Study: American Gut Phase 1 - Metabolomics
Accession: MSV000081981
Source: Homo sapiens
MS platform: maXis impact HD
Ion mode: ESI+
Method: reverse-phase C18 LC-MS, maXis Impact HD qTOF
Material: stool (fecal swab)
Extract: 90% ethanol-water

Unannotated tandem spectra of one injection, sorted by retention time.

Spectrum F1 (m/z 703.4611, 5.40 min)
#m/z,height %
133.1032,4.0
159.1141,4.8
187.1490,12.2
213.1645,7.4
214.1682,4.0
227.1842,6.1
243.1734,6.7
261.1842,4.9
285.2219,4.5
319.2418,6.8
337.2538,38.7
338.2559,12.3
355.2641,99.9
356.2667,21.4
357.2778,4.6
373.2748,100.0
374.2791,25.9
375.2836,4.2

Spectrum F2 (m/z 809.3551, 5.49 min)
#m/z,height %
129.0728,8.2
177.0913,7.1
239.1398,7.5
307.2152,7.3
309.2193,10.6
361.2383,10.4
367.2454,11.4
371.1630,8.6
389.2027,7.3
449.2379,7.3
593.3010,7.5
629.2825,8.6
690.3425,9.0
691.3272,7.6
749.3379,19.2
805.4825,7.1
807.5065,8.0
809.3493,100.0

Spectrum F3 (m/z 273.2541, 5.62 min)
#m/z,height %
106.0790,5.4
143.0843,5.1
144.9511,5.4
203.1320,4.5
206.9837,5.7
212.1447,3.4
212.2354,9.7
230.1866,4.3
230.2488,85.9
231.2268,3.1
231.2516,21.1
237.2098,3.9
241.2736,3.7
246.1138,4.3
255.2440,8.3
256.2227,6.2
257.2251,4.6
273.2550,100.0

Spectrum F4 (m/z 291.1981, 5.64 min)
#m/z,height %
89.0599,5.9
105.0677,5.6
151.0188,7.5
151.0772,6.4
161.0910,6.9
182.0772,9.9
189.1679,5.9
191.0029,7.5
201.8202,6.4
209.1547,6.1
211.2081,8.3
219.1375,6.1
233.1572,22.7
249.1828,100.0
260.1736,9.3
272.8734,5.3
284.8341,5.3
291.1964,51.2

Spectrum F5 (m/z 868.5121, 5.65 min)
#m/z,height %
104.1064,16.5
133.1022,3.0
159.1205,3.0
173.1346,3.2
337.2813,3.5
419.3440,3.0
430.3402,3.8
483.2514,45.9
484.2500,15.0
520.3386,3.1
539.2847,3.3
542.2543,3.5
542.3218,100.0
542.6936,3.0
543.3251,22.8
544.3210,6.0
720.7268,2.9
866.4986,5.0

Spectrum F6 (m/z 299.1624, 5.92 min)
#m/z,height %
86.0575,4.2
95.0839,6.0
100.0747,4.4
121.1022,7.3
141.0892,4.2
153.0119,4.7
177.1745,4.5
191.0035,5.0
211.2027,4.7
236.2115,4.4
252.2704,11.4
258.2412,8.6
279.2330,4.1
280.2513,6.7
282.2794,62.8
283.2800,4.1
295.0887,4.4
299.1637,100.0

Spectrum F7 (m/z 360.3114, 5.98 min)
#m/z,height %
84.0403,4.2
84.0794,2.9
95.0844,5.0
102.0534,4.7
109.1033,5.7
161.1337,4.1
227.0596,3.4
264.2688,27.2
265.2513,22.7
282.2810,78.9
283.2815,9.5
294.2847,6.4
300.2899,16.7
306.2812,7.4
324.2929,29.8
342.3029,100.0
343.3040,24.4
360.3138,41.1

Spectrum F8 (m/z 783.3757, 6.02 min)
#m/z,height %
131.0816,13.9
133.0885,15.3
213.1593,8.5
221.1440,10.0
223.1511,8.5
483.2705,17.3
543.2891,13.3
601.3249,12.8
603.3232,11.0
663.3396,16.6
721.3693,18.3
722.3652,11.4
723.3409,18.0
723.3830,18.5
779.3932,23.1
780.3857,27.4
781.4042,66.6
783.3848,100.0

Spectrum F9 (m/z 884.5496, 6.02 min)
#m/z,height %
104.1072,14.6
133.0830,8.3
146.9838,7.0
177.1099,6.7
259.2611,4.3
339.2845,6.0
485.2692,25.5
486.2654,12.0
521.3015,4.5
544.3361,100.0
545.3380,24.5
546.3372,4.9
583.3699,6.1
881.4091,19.8
881.4745,6.8
882.0177,6.7
882.4200,12.1
882.5443,10.0

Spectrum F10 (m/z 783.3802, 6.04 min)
#m/z,height %
89.0587,8.3
166.0882,7.1
177.1135,7.4
335.2569,6.6
541.3188,6.8
543.2973,14.5
601.3360,6.6
603.3188,13.8
661.3416,7.4
663.3370,8.0
664.3881,7.1
721.3834,19.7
723.3643,24.4
779.4042,14.8
780.3912,15.3
781.3976,72.1
781.5063,9.9
783.3830,100.0

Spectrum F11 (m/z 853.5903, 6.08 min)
#m/z,height %
117.0764,2.3
133.0831,3.6
144.0780,2.1
160.9777,1.7
175.0993,2.7
177.1113,2.2
273.1797,1.8
291.2064,2.0
385.1571,1.8
539.2701,1.6
579.8395,1.8
793.3772,2.6
793.4282,2.0
849.6197,2.0
850.6250,3.5
851.4546,2.3
851.5715,17.9
853.5873,100.0

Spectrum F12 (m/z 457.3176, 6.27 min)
#m/z,height %
85.0245,1.5
95.0886,4.2
107.0876,3.8
117.0889,1.7
119.0335,1.8
133.0938,1.6
135.1239,1.5
137.0461,100.0
137.1346,2.7
138.0474,5.4
149.1321,3.0
180.0588,1.8
186.1259,2.8
217.1921,1.8
218.1127,1.6
277.2137,1.9
329.2476,1.5
457.3177,96.7

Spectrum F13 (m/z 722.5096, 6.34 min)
#m/z,height %
85.1004,4.2
89.0598,14.8
133.0866,17.6
165.0936,4.9
177.1144,5.1
214.1204,3.8
247.2054,17.6
248.2076,4.4
291.2296,13.5
485.2867,4.5
605.3378,5.6
641.3497,4.7
643.3796,4.2
665.3513,10.1
705.4783,10.2
706.4854,9.2
719.4471,5.9
722.5039,100.0

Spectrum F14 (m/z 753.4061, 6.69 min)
#m/z,height %
87.0433,3.8
157.1212,3.0
187.1465,4.1
215.1640,3.4
453.2952,3.6
513.3215,4.6
514.3188,3.1
573.3449,7.6
633.3616,12.8
634.3647,4.7
689.3773,3.4
693.3835,17.1
694.3921,8.3
749.4052,6.8
750.4087,3.4
751.4187,34.7
751.5233,7.9
753.4035,100.0

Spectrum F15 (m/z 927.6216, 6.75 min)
#m/z,height %
131.0840,3.1
133.0877,2.9
565.3478,2.7
623.3800,2.1
625.3749,3.7
626.3755,3.6
685.3917,3.9
745.4038,3.2
746.4053,2.4
805.4280,5.7
865.4501,5.9
866.4567,5.4
923.5026,4.5
923.6731,9.5
924.5043,7.5
924.6702,4.1
925.4789,43.4
927.6230,100.0

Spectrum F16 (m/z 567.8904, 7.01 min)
#m/z,height %
85.0999,32.3
89.0567,55.8
133.0845,44.2
139.0763,24.9
144.0790,33.6
177.1106,76.0
197.2245,23.0
210.1144,38.3
276.1579,30.9
285.2709,33.2
286.2191,36.4
459.2959,28.6
461.2573,37.3
461.7692,40.6
556.8963,62.7
559.3832,69.6
559.8869,70.1
567.8906,100.0

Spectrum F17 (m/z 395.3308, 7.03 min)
#m/z,height %
81.0711,7.4
83.0847,19.8
93.0641,7.6
115.0553,7.6
125.1315,58.3
159.1176,16.5
169.0989,8.9
251.1796,25.0
253.1656,7.2
269.1861,23.5
270.1941,9.1
271.2033,10.2
307.2435,9.6
311.2343,8.0
335.2591,9.4
377.3210,14.6
393.3253,10.2
395.3354,100.0

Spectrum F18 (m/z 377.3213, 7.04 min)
#m/z,height %
81.0762,8.8
107.0865,10.1
109.0102,13.8
110.0575,10.8
131.0831,9.8
133.0832,12.5
133.1016,10.4
135.1086,12.5
136.1263,9.1
149.1366,9.1
159.1147,17.2
163.1282,12.1
197.1337,12.1
237.0821,10.1
325.2541,15.1
354.7771,14.8
375.3652,15.5
377.3156,100.0

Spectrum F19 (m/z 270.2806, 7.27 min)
#m/z,height %
102.0897,8.5
170.1514,1.9
183.1220,2.5
188.1527,2.0
215.1732,1.9
228.2025,1.4
228.2355,29.1
229.2351,4.8
252.2735,3.4
270.2803,100.0

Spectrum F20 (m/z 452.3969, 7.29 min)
#m/z,height %
85.1001,5.1
89.0594,15.0
90.0634,1.7
98.9842,10.3
99.1184,1.9
111.1181,2.1
133.0869,23.0
151.0963,1.8
177.1127,7.0
239.1485,11.9
240.1512,3.0
241.2549,2.4
285.2768,4.1
329.3057,2.6
435.3680,100.0
436.3738,20.5
437.3757,2.2
452.3935,9.0

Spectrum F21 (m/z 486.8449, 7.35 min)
#m/z,height %
85.1046,33.2
89.0591,76.7
124.0810,24.5
133.0831,29.6
144.0789,28.1
155.1021,24.9
166.0917,32.8
177.1130,100.0
188.1043,48.2
221.1369,22.5
232.1310,24.1
293.2139,24.5
343.3140,24.9
373.2127,77.5
374.2100,19.4
481.2624,29.2
484.3726,22.1
484.4082,23.7

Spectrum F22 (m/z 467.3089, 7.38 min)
#m/z,height %
85.1018,3.3
89.0587,18.9
99.0805,4.6
133.0872,19.7
155.0987,4.9
159.0845,2.8
166.0909,4.0
177.1123,14.6
188.0705,3.4
188.1021,4.7
205.0924,3.8
210.1204,6.3
265.1595,4.4
291.2171,3.3
351.2055,3.2
441.4926,2.8
456.3225,8.8
467.3088,100.0

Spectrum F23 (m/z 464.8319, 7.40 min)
#m/z,height %
89.0593,54.4
115.0548,22.4
133.0884,76.9
135.1192,23.1
144.0818,31.3
166.0897,47.6
210.1199,56.4
223.0672,30.6
233.1764,26.5
239.1482,63.3
280.2289,24.5
297.0842,22.4
321.2625,24.5
337.2517,25.2
351.2014,100.0
403.2984,27.2
456.3284,28.6
456.8292,48.3

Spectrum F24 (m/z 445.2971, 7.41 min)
#m/z,height %
87.0821,11.3
91.0631,13.0
123.1168,16.2
133.0848,22.3
135.1231,11.6
155.0997,25.7
163.1492,10.1
177.1118,28.6
211.1548,13.3
247.1591,10.1
318.2001,11.6
319.2550,9.2
340.3495,10.1
399.3484,12.7
418.7026,9.8
442.3686,10.1
443.3436,12.4
445.2953,100.0

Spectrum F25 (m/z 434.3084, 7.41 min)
#m/z,height %
83.0835,8.9
89.0583,32.8
98.9847,100.0
116.9944,15.9
124.1211,12.1
134.0880,9.2
134.1076,10.5
135.1142,14.0
139.1059,9.9
147.1151,10.2
150.1320,9.2
175.1473,11.1
205.1995,11.1
235.2450,10.8
263.1000,10.5
355.2806,14.6
377.2476,10.8
413.2876,10.8

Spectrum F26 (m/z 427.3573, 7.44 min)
#m/z,height %
93.9362,7.7
107.0828,9.7
109.0944,8.4
111.1178,10.0
149.0938,17.5
163.1111,8.8
165.0928,100.0
166.0008,9.3
166.0935,14.5
191.1156,7.5
203.1174,9.3
203.1504,7.7
205.1231,7.5
289.2213,10.0
317.2484,9.8
322.3161,12.2
371.2960,7.2
425.2878,15.4

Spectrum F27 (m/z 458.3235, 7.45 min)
#m/z,height %
81.0333,4.7
98.1089,2.2
132.0450,17.9
133.0449,2.3
133.1040,3.0
134.0607,19.2
149.1375,2.0
162.0285,2.0
162.0570,30.4
180.0654,100.0
180.1843,1.9
181.0681,15.4
221.1220,2.5
287.9063,1.9
305.1843,3.0
307.1706,2.0
345.2759,2.4
458.3255,14.5

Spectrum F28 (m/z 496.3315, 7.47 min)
#m/z,height %
85.0982,10.8
89.0566,14.2
90.0659,6.1
120.0785,7.4
145.1217,13.3
177.1153,15.2
294.2128,6.6
304.6883,9.7
317.7310,7.1
435.3015,7.3
472.3603,7.0
475.3792,12.0
493.3956,8.3
493.8602,11.3
494.3195,7.3
494.3636,14.6
494.5626,7.8
496.3285,100.0

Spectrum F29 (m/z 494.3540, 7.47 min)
#m/z,height %
89.0588,16.4
101.0952,18.5
119.0879,16.0
133.0884,16.0
177.1112,14.3
238.1623,17.1
250.1997,16.4
283.2637,100.0
284.2659,16.4
333.1823,14.3
338.2406,15.3
360.2506,17.8
376.2908,15.0
401.7531,15.0
459.3993,14.3
475.3774,14.3
476.3971,13.9
494.3593,26.8

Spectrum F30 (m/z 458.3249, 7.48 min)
#m/z,height %
90.0568,1.1
102.0654,1.2
119.0844,1.1
121.0637,1.2
131.0870,1.1
132.0442,16.5
134.0601,5.0
135.1190,1.2
162.0546,16.4
163.0570,1.9
166.0903,1.6
180.0652,100.0
181.0697,9.6
259.2497,1.2
303.2627,2.9
411.2351,1.4
438.3495,2.0
458.3294,13.7

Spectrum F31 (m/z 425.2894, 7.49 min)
#m/z,height %
111.1150,5.5
117.0930,5.2
121.0965,4.2
134.1079,4.3
159.1180,5.3
161.1366,4.2
176.1216,5.7
179.1409,6.2
180.1444,4.3
205.1642,4.2
239.1460,4.3
248.2048,4.2
258.0625,4.2
335.2719,6.0
348.2272,4.8
375.2034,4.8
409.3244,4.7
425.2896,100.0

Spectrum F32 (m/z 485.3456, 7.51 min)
#m/z,height %
84.0459,1.5
133.0982,1.7
245.2237,2.0
264.2696,13.6
265.2629,2.5
282.2777,3.6
306.2824,5.0
324.2920,1.9
366.2981,1.4
367.3039,1.4
384.3109,3.7
426.2558,1.4
426.3237,29.1
427.3259,7.1
444.3359,1.5
483.3415,1.6
483.3730,2.4
485.3472,100.0

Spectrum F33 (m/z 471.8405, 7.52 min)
#m/z,height %
85.1024,13.8
89.0579,20.7
133.0838,8.5
150.0968,8.8
161.1304,15.9
220.1245,8.8
247.7910,11.7
257.2507,8.5
258.1915,9.3
290.2190,9.3
292.3011,11.9
301.2771,8.0
327.2868,8.5
433.3018,9.6
435.2884,8.0
457.3383,8.0
469.3133,100.0
470.3192,27.3

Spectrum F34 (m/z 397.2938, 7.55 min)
#m/z,height %
109.1015,4.0
119.0830,3.5
135.0826,2.4
141.1363,3.2
159.1465,3.3
161.1310,3.1
163.1134,3.6
173.1323,4.8
174.1355,3.5
198.1343,3.2
203.1086,3.5
272.2082,2.2
277.2195,2.6
281.2510,2.5
299.2706,2.2
387.3034,6.1
395.3459,3.1
397.2933,100.0

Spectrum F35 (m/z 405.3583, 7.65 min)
#m/z,height %
85.1026,22.0
89.0586,100.0
107.0682,4.9
113.1348,6.4
133.0863,35.4
139.1435,4.0
151.0906,10.7
170.1209,4.2
177.1135,15.1
191.1503,4.7
195.1211,47.1
196.1272,5.4
211.1192,4.4
257.2755,3.7
299.2992,6.4
321.2906,5.2
403.3604,3.9
405.3560,88.8

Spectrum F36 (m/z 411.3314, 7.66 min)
#m/z,height %
119.0871,4.7
129.0723,6.0
145.1033,4.3
173.0957,85.4
174.1032,3.8
175.1077,11.0
187.1114,5.3
191.1068,61.7
192.1095,7.3
213.1300,6.4
215.1400,4.2
269.1886,4.9
323.2303,3.8
393.3104,15.7
394.3167,5.5
394.3444,4.0
395.3339,14.5
411.3258,100.0

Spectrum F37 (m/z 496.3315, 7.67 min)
#m/z,height %
89.0583,10.9
97.1029,12.9
98.9847,11.1
113.0971,8.6
117.0882,8.2
119.0812,7.5
133.0864,21.5
177.1134,8.4
210.1142,12.7
221.1254,7.9
314.2628,9.1
357.3411,12.7
373.2086,10.4
373.7192,11.3
384.2407,8.6
421.3331,8.8
485.3389,12.2
496.3303,100.0

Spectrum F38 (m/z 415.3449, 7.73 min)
#m/z,height %
83.0860,11.1
119.0833,8.6
123.1179,7.6
144.0698,12.1
147.1139,10.8
175.1444,13.6
201.1303,10.2
205.1179,7.9
257.1235,8.3
289.1942,8.3
297.2784,10.8
309.2819,100.0
310.2776,9.8
379.0779,7.9
395.3260,17.5
396.3425,14.9
396.3889,9.8
413.2914,10.8

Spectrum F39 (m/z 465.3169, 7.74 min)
#m/z,height %
89.0591,12.4
98.9839,9.2
133.0819,9.2
165.0913,10.4
179.0782,8.4
208.0648,14.7
215.1813,8.4
225.0445,8.4
225.2613,9.0
267.0174,8.4
277.8065,8.4
299.0589,9.8
405.2968,10.7
407.1876,8.1
423.3237,10.1
427.3575,10.1
445.3779,13.3
465.3217,100.0

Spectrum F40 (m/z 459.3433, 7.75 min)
#m/z,height %
81.0688,31.4
123.1179,15.9
165.0933,100.0
173.1247,13.1
202.1055,14.8
205.1227,34.8
217.1939,15.2
219.1352,17.9
297.2822,15.9
309.2745,17.6
326.1426,14.1
395.3209,17.6
413.3451,40.4
439.3538,19.0
441.3361,49.7
442.3389,15.9
443.3482,16.2
457.3347,25.5

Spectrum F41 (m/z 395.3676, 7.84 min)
#m/z,height %
147.1164,12.1
161.1369,15.5
162.9774,11.8
163.1510,12.1
177.1642,10.1
189.1604,9.4
202.1719,8.1
204.1549,10.4
206.1810,14.5
231.2047,9.1
298.2498,8.4
333.2017,8.4
376.3588,8.4
377.3252,13.5
393.2087,17.8
393.2939,17.8
393.8286,9.1
395.3705,100.0

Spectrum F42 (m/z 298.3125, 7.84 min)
#m/z,height %
79.0515,5.4
95.0866,5.4
97.0639,7.4
109.0987,4.8
126.0881,6.6
133.0993,6.8
137.1000,5.6
149.1378,6.4
153.1284,4.8
155.1124,4.4
254.1212,6.4
256.2636,100.0
257.2681,27.9
261.2233,4.8
279.2321,9.6
280.1975,5.2
296.2892,5.6
298.3103,47.6

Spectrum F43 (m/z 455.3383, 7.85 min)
#m/z,height %
79.0536,3.2
109.1020,2.9
137.1390,4.7
161.1318,2.9
212.2350,3.1
236.2388,3.5
263.2314,3.2
268.2968,3.1
281.1902,3.1
292.2707,3.2
297.3198,4.1
324.2853,3.3
353.2793,3.2
368.2910,3.7
380.3187,3.9
380.4029,4.3
412.3469,2.9
455.3326,100.0

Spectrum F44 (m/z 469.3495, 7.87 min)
#m/z,height %
93.0706,4.6
109.0987,3.3
122.1025,2.7
126.0230,3.5
163.1528,2.6
193.1590,3.5
195.1180,2.9
214.8730,3.2
217.1911,3.6
290.2857,2.6
303.1253,2.9
323.2756,3.5
378.2611,2.6
433.3816,4.1
452.3771,3.0
466.3167,5.4
467.3008,4.8
469.3502,100.0

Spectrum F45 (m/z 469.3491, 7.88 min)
#m/z,height %
95.0842,5.0
121.1034,3.5
137.1130,5.7
175.1458,3.7
231.2133,5.6
235.1007,3.6
269.1953,4.9
289.1292,4.0
297.2856,4.3
311.3053,5.5
357.2176,3.6
406.3212,5.0
433.3550,5.2
454.3673,5.8
466.3152,15.3
467.2391,4.2
467.3249,10.0
469.3526,100.0

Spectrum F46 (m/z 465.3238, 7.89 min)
#m/z,height %
89.0602,12.2
126.0268,8.0
133.0862,14.8
145.1035,7.5
160.1225,14.8
161.1006,7.5
200.1723,9.5
239.1570,8.0
264.2827,9.7
297.2718,26.5
298.2922,9.7
346.2894,9.2
379.2921,7.5
406.2986,8.8
422.1894,8.0
463.2918,7.8
463.3923,9.5
465.3178,100.0

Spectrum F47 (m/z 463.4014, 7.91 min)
#m/z,height %
83.0843,15.4
89.0591,43.1
95.0863,11.1
97.0969,11.1
99.1193,9.4
108.0719,10.3
123.1177,23.1
126.0246,10.0
133.0848,26.6
137.1340,26.0
169.1906,10.9
177.1040,12.6
239.1493,58.8
249.2488,10.9
297.2827,12.0
311.2965,12.6
405.3101,12.9
463.4032,100.0

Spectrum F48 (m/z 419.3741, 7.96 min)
#m/z,height %
85.1016,14.8
89.0603,72.7
95.0876,8.5
99.1152,8.5
107.0713,29.1
111.1178,8.3
113.1330,9.4
125.0946,8.8
133.0871,17.1
137.1375,8.3
151.0947,17.9
177.1143,11.4
195.1243,25.9
217.1481,8.0
311.2968,8.0
402.3429,10.3
403.3659,15.1
419.3756,100.0

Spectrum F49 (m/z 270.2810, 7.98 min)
#m/z,height %
251.1153,5.6
270.2770,100.0

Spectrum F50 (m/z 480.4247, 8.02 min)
#m/z,height %
83.0819,9.7
89.0606,26.3
97.1045,12.5
99.0798,9.7
117.0893,14.6
133.0852,9.5
145.1231,31.3
189.1495,18.3
213.2227,11.9
239.1472,10.7
257.2522,10.5
295.2096,18.1
302.2753,8.6
313.2985,11.3
407.3358,10.7
463.4035,62.8
464.4015,13.2
480.4241,100.0

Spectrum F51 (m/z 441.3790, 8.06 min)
#m/z,height %
131.0932,4.3
137.1328,6.8
149.0948,7.2
151.0800,4.4
151.1553,5.1
163.1482,5.5
175.1518,7.5
191.1792,10.5
214.2569,4.6
217.1595,6.0
222.1605,8.4
233.1907,5.0
235.1662,4.2
247.2091,4.8
269.2462,4.6
438.5030,4.4
439.5162,7.2
441.3767,100.0

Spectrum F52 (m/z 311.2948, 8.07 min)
#m/z,height %
85.0291,2.4
85.0626,2.4
85.1011,3.5
95.0847,5.3
96.0942,3.8
139.1180,3.7
150.0579,2.4
151.1514,3.2
172.1680,2.4
233.1726,2.6
235.2417,2.2
256.2505,3.7
265.9720,2.2
270.2749,8.3
283.0489,2.4
294.2960,4.6
309.3119,13.0
311.2965,100.0

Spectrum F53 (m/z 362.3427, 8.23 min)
#m/z,height %
79.0581,7.5
89.0630,6.2
109.0974,5.1
151.0973,4.0
154.1247,6.9
275.0788,6.0
280.2423,4.9
283.0693,8.4
305.2448,6.2
340.0385,7.1
360.3493,6.6
362.3462,100.0

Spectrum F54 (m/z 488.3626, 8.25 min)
#m/z,height %
89.0580,72.8
102.0687,15.6
107.0640,11.3
127.1461,14.4
133.0843,100.0
146.0975,18.0
147.1030,12.2
155.0997,30.6
177.1092,24.5
199.1279,20.5
221.1414,54.4
239.1550,24.8
352.2096,11.3
362.1941,11.9
362.2211,18.7
396.2726,10.1
435.3596,11.6
477.8517,12.5

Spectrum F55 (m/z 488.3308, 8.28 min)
#m/z,height %
89.0610,13.4
109.1029,10.5
133.0862,15.0
170.1065,11.8
174.1259,11.2
175.1007,18.8
175.1314,8.9
177.1071,10.5
188.1039,9.3
188.1335,8.9
190.1510,8.9
221.1302,8.6
233.1635,12.1
313.2732,10.5
331.1775,9.3
418.3617,9.3
486.0777,8.9
488.3324,100.0

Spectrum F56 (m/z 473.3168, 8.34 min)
#m/z,height %
83.0853,9.8
98.9832,9.1
147.1220,5.6
173.0362,8.8
249.0694,67.2
262.7446,5.4
267.1805,7.4
273.2464,5.4
305.0390,5.4
305.1306,31.2
325.3026,5.6
361.1931,100.0
362.1947,30.2
417.2555,42.4
418.2599,17.7
419.2595,6.6
470.3505,5.6
471.3395,25.2

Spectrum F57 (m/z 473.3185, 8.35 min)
#m/z,height %
98.9834,3.0
111.1152,3.1
173.0366,7.3
193.0334,1.9
229.0979,2.5
249.0679,46.8
250.0715,9.0
251.0747,1.9
305.1322,53.1
306.1339,10.7
361.1929,100.0
362.1944,23.1
363.1934,3.4
417.2553,55.1
418.2623,16.4
419.2507,2.1
471.3314,10.3
473.3203,74.6

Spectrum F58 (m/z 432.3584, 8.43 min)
#m/z,height %
85.1033,10.8
98.9842,100.0
116.9946,20.4
143.0879,10.8
147.1227,11.1
151.0744,10.5
164.0814,29.7
165.0917,11.5
174.1029,12.1
191.1077,64.4
194.9972,11.5
213.0054,11.1
220.1557,10.2
325.3147,17.7
326.3065,13.0
379.3472,15.8
430.3795,43.7
432.3604,62.5

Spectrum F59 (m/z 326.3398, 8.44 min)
#m/z,height %
246.2441,5.7
282.3195,5.2
284.1030,3.6
284.2946,100.0
285.3026,24.5
307.2828,6.9
324.3338,6.3
326.3412,84.9

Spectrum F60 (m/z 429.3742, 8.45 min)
#m/z,height %
111.1188,11.4
136.1194,13.5
149.0940,13.1
165.0895,100.0
174.1055,11.0
175.1160,11.4
177.0961,9.0
179.1050,10.0
191.1062,26.9
203.1057,22.4
203.1745,11.4
205.1238,21.0
283.1502,9.0
285.2209,11.0
325.2869,17.9
401.3573,10.3
427.2968,43.1
429.3757,85.2
